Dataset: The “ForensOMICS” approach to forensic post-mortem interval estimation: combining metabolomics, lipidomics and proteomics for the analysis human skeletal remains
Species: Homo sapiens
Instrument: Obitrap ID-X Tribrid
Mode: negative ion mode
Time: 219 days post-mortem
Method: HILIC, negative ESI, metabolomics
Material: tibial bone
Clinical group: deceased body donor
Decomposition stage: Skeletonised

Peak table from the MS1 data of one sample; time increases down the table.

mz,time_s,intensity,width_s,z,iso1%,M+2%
832.640,572,4.8e4,5,-,-,-
1086.730,572,3.5e4,5,1,71,-
630.557,573,1.3e5,5,1,52,-
884.679,573,7.8e4,5,-,-,-
799.591,573,5.9e4,6,-,-,-
377.299,573,3.1e4,12,-,-,-
637.586,573,1.3e5,5,1,38,-
793.581,573,8.3e4,5,-,-,-
752.599,573,8.0e4,4,1,47,-
878.552,573,6.1e4,32,-,-,-
627.557,573,4.9e4,4,1,58,-
725.603,573,3.7e4,5,-,-,-
776.600,573,3.2e4,6,-,-,-
651.368,573,2.7e4,39,-,-,-
746.589,574,1.1e5,5,1,56,-
792.578,574,9.3e4,5,-,-,-
670.472,574,3.9e4,8,2,97,-
992.636,574,2.8e4,9,-,-,-
566.900,574,2.9e4,30,-,-,-
394.889,574,2.9e4,32,-,-,-
894.719,575,4.1e4,6,-,-,-
857.674,575,7.3e4,5,1,63,-
842.564,575,3.4e4,53,-,-,-
750.542,575,2.8e4,4,-,-,-
850.596,576,8.8e4,4,1,38,-
753.633,576,7.7e4,6,-,-,-
898.695,576,7.1e4,5,1,62,-
885.700,576,5.9e4,5,1,54,-
672.568,577,1.2e5,5,1,44,-
794.609,577,1.0e5,5,-,-,-
772.580,577,4.0e4,5,1,72,49
895.723,577,2.8e4,8,-,-,-
743.613,577,8.4e4,5,1,38,-
694.591,577,3.8e4,9,-,-,-
720.569,578,3.9e4,15,-,-,-
754.636,578,3.3e4,5,-,-,-
771.546,578,2.7e4,4,-,-,-
730.524,579,1.4e5,4,1,57,-
840.563,579,1.0e5,94,1,65,-
849.658,579,8.3e4,5,1,58,38
1063.648,579,4.9e4,4,1,57,-
917.646,579,4.3e4,4,-,-,-
925.770,579,4.0e4,5,1,74,-
985.632,579,3.2e4,4,-,-,-
995.661,580,1.1e5,5,1,59,-
664.586,580,1.0e5,5,1,40,-
1008.653,580,4.5e4,5,1,78,-
694.538,580,3.5e4,31,-,-,-
827.508,580,3.2e4,6,-,-,-
1131.633,580,2.9e4,4,-,-,-
940.666,580,1.6e5,4,1,42,16
862.650,580,1.4e5,5,1,59,52
784.664,580,9.0e4,5,1,50,-
630.557,580,8.9e4,5,-,-,-
774.635,580,7.1e4,4,-,-,-
654.557,580,5.9e4,5,1,41,-
989.644,580,3.9e4,7,-,-,-
682.508,581,5.1e4,58,-,-,-
632.555,581,4.2e4,5,-,-,-
776.637,581,3.8e4,5,-,-,-
697.407,581,2.9e4,10,-,-,-
1099.775,581,4.9e4,6,1,92,-
605.404,581,4.4e4,6,1,45,-
852.655,581,2.7e4,4,-,-,-
974.662,582,3.1e4,34,-,-,-
712.643,583,9.9e4,5,1,73,-
826.634,583,9.5e4,5,1,49,-
775.638,583,5.8e4,7,-,-,-
729.544,583,5.3e4,4,-,-,-
939.626,583,3.1e4,6,-,-,-
662.474,583,2.9e4,8,2,101,-
951.786,583,3.4e4,6,1,62,-
693.537,584,1.0e5,102,-,-,-
451.450,584,6.8e4,5,-,-,-
787.621,584,4.6e4,5,1,66,-
783.723,584,3.4e4,4,-,-,-
406.305,584,3.1e4,21,-,-,-
730.547,584,3.4e4,6,-,-,-
882.700,586,8.2e4,5,1,64,-
830.535,586,6.1e4,38,-,-,-
377.242,586,3.1e4,5,-,-,-
579.570,586,1.4e5,5,1,44,-
681.505,586,1.2e5,73,-,-,-
912.678,586,3.0e4,11,-,-,-
877.550,587,8.2e4,56,-,-,-
919.596,587,7.8e4,48,1,89,-
744.625,587,6.2e4,6,-,-,-
865.586,588,9.8e4,26,-,-,-
754.653,588,8.7e4,5,1,62,-
855.557,588,4.3e4,12,-,-,-
987.694,588,2.9e4,13,-,-,-
684.506,588,2.8e4,25,-,-,-
902.574,588,2.8e4,21,-,-,-
945.645,588,5.2e4,8,-,-,-
1020.742,588,4.3e4,5,1,94,-
670.588,588,3.2e4,7,-,-,-
846.655,589,1.3e5,5,1,75,41
632.604,589,1.1e5,11,-,-,-
924.671,589,9.7e4,4,1,49,-
657.616,589,8.7e4,14,-,-,-
